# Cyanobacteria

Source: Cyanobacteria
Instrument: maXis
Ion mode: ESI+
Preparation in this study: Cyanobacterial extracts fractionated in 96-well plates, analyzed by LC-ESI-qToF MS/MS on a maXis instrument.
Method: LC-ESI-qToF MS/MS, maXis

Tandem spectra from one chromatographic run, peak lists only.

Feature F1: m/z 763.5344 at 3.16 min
{703.421, 100}|{407.172, 86}|{149.095, 73}|{747.422, 64}|{393.154, 63}|{441.226, 61}|{397.121, 59}|{471.271, 53}|{761.385, 53}|{263.178, 50}|{745.422, 50}|{160.084, 48}|{287.155, 47}|{109.103, 46}|{591.313, 46}|{217.158, 45}|{253.154, 45}|{303.217, 45}|{370.072, 45}|{395.223, 45}|{145.102, 44}|{278.919, 44}|{503.236, 44}|{315.086, 43}|{628.813, 43}|{259.132, 42}|{283.096, 42}|{305.175, 42}|{419.195, 42}|{496.748, 42}|{577.181, 42}|{123.119, 41}|{133.102, 41}|{278.146, 41}|{290.158, 41}|{450.219, 41}

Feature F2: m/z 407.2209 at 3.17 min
{405.223, 100}|{405.160, 54}|{347.150, 54}|{404.214, 42}|{163.035, 40}|{106.077, 36}|{149.097, 36}|{341.165, 36}|{159.076, 32}|{165.086, 31}|{205.075, 28}|{213.164, 28}|{344.009, 28}|{247.114, 28}|{178.047, 27}|{259.049, 27}|{109.101, 26}|{364.852, 26}|{132.094, 26}|{167.065, 26}|{321.118, 26}|{249.112, 25}|{129.074, 25}|{169.023, 25}|{214.141, 25}|{182.998, 25}|{313.180, 25}|{322.133, 25}|{329.149, 25}|{135.078, 24}|{148.122, 24}|{285.142, 24}|{375.148, 24}|{391.135, 24}|{120.051, 24}|{234.089, 24}

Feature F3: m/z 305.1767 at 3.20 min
{109.101, 100}|{303.155, 42}|{265.101, 39}|{227.122, 36}|{241.156, 34}|{226.152, 33}|{295.056, 33}|{287.158, 32}|{270.305, 31}|{226.101, 31}|{84.077, 30}|{132.089, 30}|{247.134, 30}|{133.100, 29}|{141.076, 29}|{159.001, 29}|{187.091, 29}|{119.084, 28}|{141.021, 28}|{160.104, 28}|{267.108, 28}|{291.179, 27}|{121.104, 26}|{257.148, 26}|{263.169, 26}|{205.126, 26}|{239.062, 26}|{72.970, 25}|{201.093, 25}|{234.125, 25}|{124.994, 24}|{125.061, 24}|{128.065, 24}|{243.135, 24}|{261.141, 24}|{285.178, 24}

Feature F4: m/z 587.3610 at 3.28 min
{305.135, 100}|{306.139, 24}|{585.264, 12}|{149.091, 12}|{390.184, 10}|{536.265, 9}|{145.100, 8}|{285.065, 8}|{307.137, 8}|{169.099, 8}|{329.143, 8}|{65.897, 8}|{245.160, 8}|{330.227, 8}|{422.683, 8}|{105.068, 7}|{211.028, 7}|{367.164, 7}|{207.035, 7}|{288.161, 7}|{326.146, 7}|{219.106, 7}|{265.080, 7}|{295.118, 7}|{361.179, 7}|{386.157, 7}|{500.307, 7}|{505.170, 7}|{547.765, 7}|{305.174, 7}|{349.118, 7}|{473.734, 7}|{221.991, 7}|{268.085, 7}|{279.105, 7}|{381.203, 7}

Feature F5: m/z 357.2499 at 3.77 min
{355.189, 100}|{230.117, 41}|{331.215, 39}|{308.056, 38}|{321.196, 38}|{109.110, 38}|{169.034, 38}|{190.938, 38}|{281.187, 36}|{186.096, 35}|{189.095, 34}|{210.107, 34}|{267.213, 34}|{276.948, 34}|{323.205, 34}|{264.131, 33}|{307.159, 32}|{99.083, 32}|{278.923, 31}|{302.161, 31}|{271.026, 31}|{243.135, 29}|{287.095, 29}|{299.187, 29}|{183.079, 29}|{316.815, 29}|{171.114, 28}|{185.093, 28}|{297.183, 28}|{299.159, 28}|{162.140, 27}|{165.080, 27}|{219.015, 27}|{251.049, 27}|{341.181, 27}|{276.303, 27}

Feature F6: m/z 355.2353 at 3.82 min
{212.163, 100}|{109.061, 85}|{295.165, 75}|{296.170, 68}|{353.165, 68}|{277.152, 67}|{150.095, 59}|{206.085, 58}|{337.171, 56}|{141.148, 55}|{145.040, 55}|{177.131, 55}|{257.175, 55}|{326.099, 53}|{200.112, 49}|{230.141, 49}|{333.202, 49}|{240.807, 48}|{197.132, 47}|{211.109, 47}|{159.951, 46}|{202.141, 46}|{274.140, 46}|{252.141, 45}|{183.076, 44}|{276.101, 44}|{299.200, 44}|{312.163, 44}|{338.172, 44}|{127.112, 41}|{145.107, 41}|{344.662, 41}|{98.976, 40}|{249.183, 40}|{255.156, 40}|{270.191, 40}

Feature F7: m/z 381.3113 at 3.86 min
{171.062, 100}|{251.740, 88}|{268.098, 85}|{313.195, 85}|{311.169, 82}|{121.102, 77}|{165.070, 77}|{222.139, 75}|{292.913, 74}|{305.177, 74}|{215.146, 73}|{314.174, 73}|{167.037, 71}|{351.143, 71}|{334.149, 70}|{361.242, 70}|{341.676, 68}|{127.110, 67}|{297.196, 67}|{311.106, 66}|{327.217, 66}|{216.981, 64}|{304.160, 64}|{109.099, 63}|{237.128, 63}|{351.248, 63}|{151.083, 62}|{157.104, 62}|{254.168, 62}|{171.118, 60}|{293.216, 60}|{298.141, 60}|{312.927, 60}|{161.093, 59}|{322.136, 59}|{173.076, 58}

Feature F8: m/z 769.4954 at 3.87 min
{437.193, 100}|{438.198, 29}|{355.187, 17}|{356.191, 11}|{439.199, 11}|{109.103, 9}|{212.156, 8}|{767.400, 7}|{314.146, 6}|{372.180, 6}|{405.272, 6}|{522.237, 6}|{608.346, 6}|{145.100, 6}|{434.241, 6}|{386.203, 6}|{566.335, 6}|{751.401, 6}|{179.075, 6}|{297.147, 6}|{628.313, 5}|{202.133, 5}|{227.114, 5}|{307.197, 5}|{314.203, 5}|{312.174, 5}|{330.194, 5}|{387.166, 5}|{498.909, 5}|{524.318, 5}|{641.703, 5}|{222.136, 5}|{453.158, 5}|{185.031, 5}|{259.090, 5}|{736.377, 5}

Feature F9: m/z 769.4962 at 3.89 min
{437.193, 100}|{355.187, 27}|{438.197, 24}|{356.193, 6}|{713.407, 5}|{308.178, 5}|{327.138, 5}|{427.146, 5}|{707.403, 4}|{391.281, 4}|{543.274, 4}|{189.125, 4}|{203.070, 4}|{413.219, 4}|{127.060, 4}|{197.136, 4}|{355.253, 4}|{358.197, 4}|{239.170, 4}|{357.365, 4}|{128.063, 4}|{267.170, 4}|{358.235, 4}|{161.050, 4}|{173.133, 4}|{259.132, 4}|{470.163, 4}|{539.264, 4}|{548.743, 4}|{170.951, 4}|{263.087, 4}|{289.030, 4}|{526.484, 4}|{547.173, 4}|{179.073, 4}|{225.130, 4}

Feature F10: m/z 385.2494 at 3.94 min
{308.973, 100}|{382.274, 95}|{325.176, 85}|{327.175, 78}|{383.181, 68}|{305.133, 65}|{107.050, 51}|{248.979, 50}|{168.951, 49}|{305.180, 49}|{334.147, 49}|{125.053, 48}|{109.101, 47}|{193.097, 46}|{273.159, 46}|{222.029, 45}|{360.233, 45}|{159.119, 44}|{156.912, 43}|{231.117, 43}|{269.109, 43}|{315.156, 43}|{274.124, 42}|{355.186, 42}|{383.139, 42}|{205.117, 40}|{240.181, 40}|{285.135, 40}|{309.136, 40}|{315.191, 40}|{306.142, 39}|{331.153, 39}|{317.173, 38}|{358.909, 38}|{376.175, 38}|{123.077, 37}

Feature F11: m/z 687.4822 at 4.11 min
{355.188, 100}|{356.193, 26}|{145.064, 11}|{357.166, 8}|{227.038, 6}|{377.183, 6}|{438.176, 6}|{291.786, 6}|{301.161, 6}|{438.876, 6}|{109.111, 6}|{171.121, 5}|{265.050, 5}|{294.171, 5}|{143.089, 5}|{351.157, 5}|{666.292, 5}|{201.081, 5}|{357.201, 5}|{602.005, 5}|{672.378, 5}|{110.103, 5}|{392.111, 5}|{637.248, 5}|{297.152, 5}|{298.144, 5}|{220.114, 5}|{342.169, 5}|{440.220, 5}|{337.111, 5}|{371.178, 5}|{596.068, 5}|{157.099, 5}|{199.088, 5}|{331.181, 5}|{239.181, 4}

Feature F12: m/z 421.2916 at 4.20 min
{203.180, 100}|{387.146, 98}|{309.131, 95}|{400.717, 92}|{419.402, 91}|{207.128, 89}|{146.108, 87}|{353.230, 86}|{265.126, 84}|{193.066, 81}|{175.066, 79}|{189.867, 78}|{221.095, 78}|{371.189, 78}|{389.196, 78}|{347.144, 76}|{373.206, 76}|{380.681, 76}|{238.127, 75}|{357.973, 75}|{281.968, 73}|{366.682, 73}|{375.187, 73}|{401.111, 73}|{235.131, 71}|{246.098, 70}|{259.141, 70}|{269.076, 70}|{321.192, 70}|{379.257, 70}|{384.166, 70}|{168.997, 68}|{304.135, 68}|{274.070, 67}|{251.121, 65}|{257.082, 65}

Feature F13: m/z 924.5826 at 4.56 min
{922.014, 100}|{923.011, 26}|{921.448, 14}|{922.106, 13}|{226.945, 9}|{293.051, 7}|{552.225, 6}|{703.337, 6}|{739.608, 6}|{856.395, 6}|{169.039, 6}|{277.103, 6}|{413.145, 6}|{545.971, 6}|{625.362, 6}|{789.980, 6}|{453.170, 6}|{645.685, 6}|{677.984, 6}|{790.053, 6}|{195.115, 6}|{496.226, 6}|{299.086, 6}|{447.157, 6}|{517.223, 6}|{543.992, 6}|{213.091, 5}|{158.958, 5}|{159.116, 5}|{385.194, 5}|{592.240, 5}|{804.624, 5}|{922.205, 5}|{691.329, 5}|{854.195, 5}|{508.237, 5}

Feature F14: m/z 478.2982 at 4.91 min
{272.886, 100}|{442.270, 100}|{274.194, 93}|{137.101, 90}|{289.077, 90}|{211.061, 88}|{343.174, 88}|{118.077, 86}|{268.140, 84}|{282.737, 84}|{91.052, 83}|{306.151, 83}|{366.138, 83}|{419.211, 83}|{341.091, 79}|{377.109, 79}|{369.867, 78}|{274.160, 76}|{312.107, 76}|{347.657, 76}|{389.114, 76}|{130.032, 74}|{267.873, 74}|{386.168, 74}|{408.837, 74}|{129.064, 71}|{214.135, 69}|{324.906, 69}|{229.073, 67}|{333.154, 67}|{416.717, 67}|{437.285, 67}|{457.208, 67}|{144.100, 66}|{297.155, 66}|{403.175, 66}

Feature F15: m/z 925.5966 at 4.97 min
{922.008, 100}|{923.009, 33}|{313.177, 10}|{396.941, 10}|{200.061, 10}|{199.113, 10}|{435.900, 9}|{247.048, 9}|{258.958, 9}|{673.771, 9}|{314.047, 9}|{300.009, 9}|{388.078, 8}|{455.172, 8}|{679.009, 8}|{243.066, 8}|{922.127, 8}|{659.293, 8}|{495.097, 8}|{595.271, 8}|{195.093, 7}|{235.094, 7}|{478.221, 7}|{677.330, 7}|{864.093, 7}|{676.600, 7}|{755.408, 7}|{411.194, 7}|{433.950, 7}|{480.165, 7}|{223.065, 7}|{321.197, 7}|{789.993, 7}|{898.845, 7}|{211.149, 7}|{347.108, 7}

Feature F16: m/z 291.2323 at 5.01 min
{289.142, 100}|{217.122, 48}|{248.235, 48}|{230.066, 46}|{128.891, 45}|{123.046, 44}|{144.105, 43}|{121.104, 41}|{229.067, 41}|{238.017, 39}|{152.949, 39}|{183.116, 38}|{233.157, 37}|{247.076, 37}|{109.105, 36}|{217.087, 36}|{160.138, 35}|{231.138, 34}|{109.061, 34}|{214.121, 33}|{273.215, 32}|{63.891, 30}|{211.057, 30}|{237.045, 29}|{255.209, 29}

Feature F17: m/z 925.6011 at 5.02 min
{922.008, 100}|{923.016, 27}|{789.980, 15}|{924.004, 12}|{777.557, 11}|{541.230, 11}|{442.022, 10}|{207.140, 9}|{281.203, 9}|{291.229, 9}|{443.253, 9}|{606.253, 9}|{359.135, 9}|{394.883, 9}|{312.955, 9}|{637.344, 9}|{923.428, 9}|{239.081, 9}|{522.300, 9}|{755.223, 9}|{878.297, 9}|{115.054, 8}|{437.931, 8}|{517.291, 8}|{550.113, 8}|{185.047, 8}|{227.149, 8}|{326.192, 8}|{533.236, 8}|{552.225, 8}|{553.208, 8}|{600.274, 8}|{877.442, 8}|{357.142, 8}|{457.157, 8}|{579.222, 8}

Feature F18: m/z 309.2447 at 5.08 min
{207.099, 100}|{208.102, 20}|{291.193, 5}|{155.102, 4}|{233.186, 4}|{269.210, 3}|{209.121, 3}|{268.216, 3}|{109.100, 3}

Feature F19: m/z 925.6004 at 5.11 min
{922.006, 100}|{923.012, 28}|{291.066, 12}|{498.727, 12}|{321.941, 11}|{445.182, 11}|{365.213, 11}|{570.291, 11}|{803.113, 11}|{167.070, 11}|{415.139, 10}|{121.069, 10}|{877.649, 10}|{221.928, 10}|{421.239, 10}|{437.148, 10}|{497.243, 10}|{610.109, 10}|{691.283, 9}|{203.110, 9}|{221.031, 9}|{337.085, 9}|{569.250, 9}|{818.481, 9}|{921.849, 9}|{924.012, 9}|{331.182, 9}|{508.041, 9}|{557.283, 9}|{593.278, 9}|{808.978, 9}|{175.034, 9}|{305.153, 9}|{524.221, 9}|{782.749, 9}|{343.193, 8}

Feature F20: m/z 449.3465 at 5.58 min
{447.310, 100}|{359.253, 93}|{316.864, 91}|{346.208, 88}|{168.065, 86}|{187.039, 86}|{349.084, 86}|{371.155, 86}|{339.245, 81}|{156.073, 79}|{324.917, 78}|{407.338, 76}|{119.080, 74}|{274.042, 74}|{304.129, 74}|{372.168, 74}|{97.024, 67}|{298.316, 67}|{135.818, 64}|{230.996, 64}|{243.172, 64}|{307.191, 62}|{323.144, 62}|{365.149, 62}|{429.654, 62}|{171.061, 60}

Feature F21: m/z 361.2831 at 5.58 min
{299.159, 100}|{120.018, 72}|{185.140, 72}|{194.072, 71}|{179.035, 70}|{343.260, 67}|{158.964, 62}|{230.237, 61}|{155.085, 59}|{131.087, 58}|{256.183, 58}|{358.306, 56}|{359.256, 55}|{211.109, 54}|{249.111, 52}|{286.316, 52}|{117.069, 51}|{264.112, 51}|{269.122, 51}|{340.970, 51}|{359.175, 36}

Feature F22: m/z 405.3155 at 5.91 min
{350.184, 100}|{231.104, 93}|{403.710, 91}|{140.961, 80}|{242.143, 73}|{291.046, 73}|{151.077, 71}|{204.106, 70}|{283.259, 70}|{323.215, 69}|{261.112, 66}|{185.074, 64}|{233.118, 64}|{332.261, 64}|{287.121, 63}|{155.070, 61}|{158.923, 61}|{347.187, 61}|{314.156, 60}|{273.083, 59}|{339.230, 59}|{341.922, 59}|{201.810, 57}|{315.070, 57}|{403.237, 57}|{204.949, 56}|{345.203, 56}|{265.111, 54}|{329.192, 54}|{193.083, 51}|{368.162, 50}|{360.874, 46}

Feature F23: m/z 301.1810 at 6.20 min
{259.023, 100}|{270.803, 98}|{133.102, 91}|{241.125, 84}|{259.289, 84}|{258.278, 83}|{145.100, 81}|{183.114, 81}|{277.170, 79}|{105.066, 76}|{160.039, 76}|{254.831, 74}|{262.890, 74}|{221.069, 72}|{263.126, 72}|{285.982, 72}|{245.078, 71}|{148.085, 69}|{189.089, 69}|{269.187, 69}|{259.888, 67}|{139.134, 62}|{185.207, 62}|{235.134, 62}

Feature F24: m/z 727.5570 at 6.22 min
{207.123, 100}|{378.668, 98}|{353.208, 96}|{582.589, 96}|{272.968, 95}|{725.447, 89}|{491.217, 84}|{298.027, 82}|{389.016, 82}|{149.099, 81}|{313.260, 81}|{547.214, 81}|{643.397, 81}|{647.077, 77}|{104.854, 75}|{407.213, 75}|{539.596, 75}|{232.923, 74}|{261.154, 74}|{313.187, 74}|{497.328, 74}|{586.974, 72}|{612.347, 72}|{723.504, 72}|{431.876, 70}|{685.815, 70}|{316.188, 68}|{432.786, 68}|{650.778, 68}|{600.205, 67}|{725.404, 67}|{712.412, 65}|{105.070, 63}|{391.213, 63}|{523.260, 63}|{531.174, 63}

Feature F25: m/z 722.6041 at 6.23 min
{384.203, 100}|{485.873, 98}|{169.088, 90}|{364.890, 88}|{247.217, 86}|{331.200, 83}|{109.132, 78}|{199.114, 78}|{275.143, 76}|{361.227, 71}|{149.092, 67}|{360.924, 67}|{301.103, 65}|{390.214, 65}|{419.187, 65}|{571.765, 65}|{719.511, 65}|{215.121, 64}|{365.144, 62}|{437.327, 62}|{669.944, 62}|{678.196, 62}

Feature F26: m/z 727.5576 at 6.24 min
{571.750, 100}|{221.134, 91}|{649.447, 91}|{241.165, 83}|{631.123, 83}|{406.229, 81}|{444.086, 81}|{231.174, 78}|{337.246, 78}|{488.262, 78}|{387.373, 76}|{395.084, 76}|{451.176, 76}|{461.220, 76}|{507.277, 76}|{273.145, 74}|{603.964, 74}|{460.866, 72}|{705.328, 72}|{226.953, 71}|{264.140, 71}|{323.011, 71}|{319.046, 69}|{243.939, 67}|{616.925, 67}|{651.351, 67}|{713.352, 67}|{163.086, 66}|{363.184, 66}|{534.214, 66}|{544.098, 66}|{654.223, 66}|{229.103, 64}|{369.209, 64}|{229.157, 62}|{350.903, 62}

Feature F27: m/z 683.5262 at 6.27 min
{215.094, 100}|{614.826, 98}|{224.145, 93}|{389.302, 93}|{127.056, 92}|{332.882, 90}|{640.321, 90}|{474.786, 85}|{494.141, 84}|{235.112, 80}|{586.795, 80}|{160.122, 79}|{679.486, 79}|{315.197, 77}|{446.875, 75}|{429.179, 74}|{184.098, 72}|{559.356, 72}|{678.418, 72}|{174.027, 71}|{550.262, 69}|{636.755, 69}|{135.051, 67}|{364.217, 67}|{391.185, 67}|{620.727, 67}|{183.060, 66}|{196.140, 66}|{551.864, 66}|{133.994, 64}|{369.148, 64}|{371.170, 64}|{406.891, 64}|{344.846, 62}|{420.875, 62}|{612.189, 62}

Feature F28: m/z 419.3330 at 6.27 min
{282.928, 100}|{293.253, 90}|{362.821, 82}|{417.263, 82}|{301.160, 77}|{311.165, 77}|{323.061, 75}|{370.112, 75}|{233.108, 74}|{211.858, 71}|{268.916, 69}|{179.067, 67}|{286.106, 67}|{317.073, 67}|{267.101, 66}|{313.352, 66}|{337.005, 64}|{208.135, 62}|{340.855, 62}|{401.219, 62}|{417.761, 62}|{172.850, 61}|{294.171, 61}|{341.204, 57}|{417.196, 57}|{350.889, 41}

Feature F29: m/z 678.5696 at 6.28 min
{270.982, 100}|{590.203, 96}|{676.393, 91}|{248.209, 87}|{349.224, 87}|{157.062, 85}|{135.005, 83}|{253.144, 83}|{203.098, 81}|{231.213, 81}|{333.172, 81}|{429.797, 81}|{531.247, 81}|{674.949, 80}|{552.818, 78}|{187.096, 76}|{409.924, 76}|{562.249, 76}|{420.826, 74}|{579.155, 72}|{583.858, 72}|{373.124, 70}|{483.319, 70}|{662.455, 70}|{277.136, 69}|{508.251, 69}|{657.393, 69}|{296.157, 67}|{569.141, 67}|{145.023, 65}|{247.126, 65}|{584.767, 65}|{287.139, 63}|{598.345, 44}

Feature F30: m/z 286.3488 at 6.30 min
{284.285, 100}|{156.085, 88}|{244.941, 88}|{284.330, 86}|{145.014, 75}|{286.349, 73}|{134.980, 71}|{140.916, 71}|{144.104, 71}|{201.186, 69}

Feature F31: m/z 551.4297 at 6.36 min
{465.244, 100}|{527.004, 78}|{407.490, 56}|{549.353, 55}|{342.095, 51}|{434.966, 51}|{271.156, 50}|{313.286, 48}|{478.854, 48}|{275.057, 47}|{334.842, 47}|{232.095, 46}|{325.150, 46}|{467.263, 46}|{382.228, 45}|{142.056, 44}|{548.416, 43}|{346.241, 39}|{468.653, 39}|{484.918, 39}|{398.811, 38}|{472.033, 38}|{549.276, 38}|{425.210, 37}|{511.185, 37}|{513.113, 37}|{294.174, 36}|{372.333, 36}|{415.045, 36}|{482.978, 36}|{242.090, 35}|{466.257, 35}|{515.265, 35}|{231.099, 34}|{292.174, 34}|{214.915, 32}

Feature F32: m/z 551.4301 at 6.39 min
{392.301, 100}|{417.177, 97}|{370.891, 95}|{155.068, 94}|{531.393, 90}|{508.818, 89}|{142.060, 84}|{210.159, 82}|{534.216, 82}|{123.083, 77}|{468.275, 77}|{529.265, 77}|{188.062, 76}|{434.838, 76}|{477.232, 76}|{519.013, 76}|{549.370, 76}|{283.103, 74}|{313.050, 74}|{199.091, 73}|{366.870, 71}|{486.853, 71}|{508.023, 71}|{543.283, 71}|{346.886, 69}|{154.086, 68}|{170.089, 68}|{304.152, 68}|{171.058, 66}|{215.115, 66}|{332.041, 66}|{549.316, 66}|{183.109, 64}|{199.100, 64}|{294.947, 64}|{421.787, 63}

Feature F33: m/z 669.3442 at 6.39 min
{667.240, 100}|{582.248, 76}|{553.248, 60}|{567.226, 56}|{554.253, 45}|{551.225, 28}|{583.246, 26}|{595.204, 23}|{568.219, 23}|{539.224, 20}|{511.243, 19}|{610.244, 19}|{533.222, 18}|{580.223, 18}|{565.199, 17}|{536.212, 16}|{569.231, 16}|{494.218, 16}|{531.200, 15}|{565.236, 15}|{585.252, 15}|{549.223, 14}|{523.235, 14}|{503.206, 14}|{552.227, 14}|{505.218, 14}|{555.253, 13}|{566.223, 12}|{581.239, 12}|{514.160, 11}|{517.187, 11}|{495.232, 11}|{564.217, 11}|{568.336, 11}|{474.016, 11}|{512.233, 11}

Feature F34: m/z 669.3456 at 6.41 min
{582.247, 100}|{567.225, 62}|{553.243, 51}|{554.248, 47}|{667.244, 40}|{583.252, 33}|{539.231, 28}|{581.239, 22}|{568.220, 20}|{523.235, 17}|{565.242, 16}|{555.252, 14}|{584.258, 13}|{609.234, 13}|{538.253, 11}|{551.220, 11}|{537.245, 11}|{540.234, 11}|{594.220, 11}|{504.205, 10}|{596.223, 10}|{534.235, 10}|{511.238, 10}|{533.218, 9}|{550.217, 9}|{512.241, 9}|{519.202, 9}|{479.203, 9}|{549.221, 9}|{488.177, 8}|{505.214, 8}|{594.792, 8}|{518.192, 8}|{563.231, 8}|{563.813, 8}|{598.179, 8}

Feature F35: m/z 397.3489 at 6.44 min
{271.154, 100}|{272.156, 38}|{108.088, 13}|{165.091, 13}|{227.127, 13}|{135.084, 13}|{107.083, 12}|{119.082, 11}|{133.084, 11}|{128.151, 8}|{127.148, 8}|{177.921, 8}|{395.258, 8}|{177.110, 7}|{158.965, 7}|{273.158, 7}|{352.853, 7}|{259.080, 7}|{181.019, 6}|{321.222, 6}|{188.059, 6}|{244.907, 6}|{223.910, 6}|{229.127, 6}|{253.144, 6}|{353.126, 6}|{358.147, 6}|{149.099, 6}|{289.114, 6}|{319.221, 6}|{209.120, 6}|{233.109, 6}|{329.250, 6}|{183.095, 5}|{221.146, 5}|{247.198, 5}

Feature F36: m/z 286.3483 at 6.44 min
{284.328, 100}|{179.182, 73}|{144.987, 67}|{223.877, 63}|{125.056, 58}|{129.078, 56}|{243.129, 52}|{284.296, 52}|{251.993, 51}|{204.889, 49}|{207.134, 48}|{220.931, 48}|{253.923, 46}|{269.948, 46}

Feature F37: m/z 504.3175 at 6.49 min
{108.082, 100}|{299.069, 77}|{461.063, 72}|{462.175, 65}|{111.038, 62}|{196.003, 62}|{429.221, 62}|{485.299, 62}|{179.915, 61}|{403.263, 61}|{456.222, 61}|{141.049, 58}|{487.309, 58}|{444.230, 56}|{295.189, 55}|{396.110, 55}|{428.912, 55}|{247.123, 54}|{259.122, 54}|{434.734, 54}|{462.124, 52}|{346.101, 51}|{236.069, 49}|{410.860, 49}|{415.102, 49}|{502.375, 48}|{381.185, 35}

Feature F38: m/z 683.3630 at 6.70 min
{582.246, 100}|{553.241, 99}|{539.236, 75}|{583.249, 51}|{207.094, 44}|{554.244, 44}|{341.245, 42}|{235.100, 39}|{567.226, 39}|{640.266, 39}|{636.841, 38}|{566.251, 37}|{583.406, 37}|{413.259, 36}|{528.096, 36}|{599.678, 36}|{565.255, 34}|{481.217, 33}|{590.856, 32}|{337.253, 32}|{516.295, 32}|{526.260, 32}|{340.169, 31}|{651.234, 31}|{488.201, 30}|{565.210, 30}|{158.968, 30}|{209.104, 30}|{482.213, 30}|{680.021, 30}|{137.059, 29}|{583.190, 29}|{595.368, 29}|{333.285, 28}|{538.266, 28}|{569.229, 28}

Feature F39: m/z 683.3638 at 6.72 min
{582.244, 100}|{567.227, 68}|{553.246, 63}|{554.246, 42}|{583.255, 40}|{533.214, 36}|{568.228, 34}|{531.201, 21}|{534.224, 20}|{565.247, 19}|{495.229, 18}|{584.254, 16}|{539.229, 16}|{523.647, 15}|{555.254, 15}|{535.229, 14}|{372.187, 14}|{492.316, 14}|{650.849, 13}|{585.253, 13}|{540.233, 12}|{680.911, 12}|{424.894, 11}|{585.272, 11}|{618.736, 11}|{623.248, 11}|{182.108, 11}|{493.213, 11}|{158.975, 11}|{262.925, 11}|{274.183, 11}|{478.222, 11}|{294.980, 11}|{456.196, 11}|{486.228, 11}|{558.928, 11}

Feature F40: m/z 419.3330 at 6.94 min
{156.076, 100}|{413.219, 100}|{142.067, 90}|{183.141, 90}|{253.100, 78}|{256.910, 78}|{265.196, 74}|{293.155, 69}|{131.911, 67}|{171.055, 67}|{179.104, 67}|{385.374, 66}|{260.710, 60}|{288.147, 60}
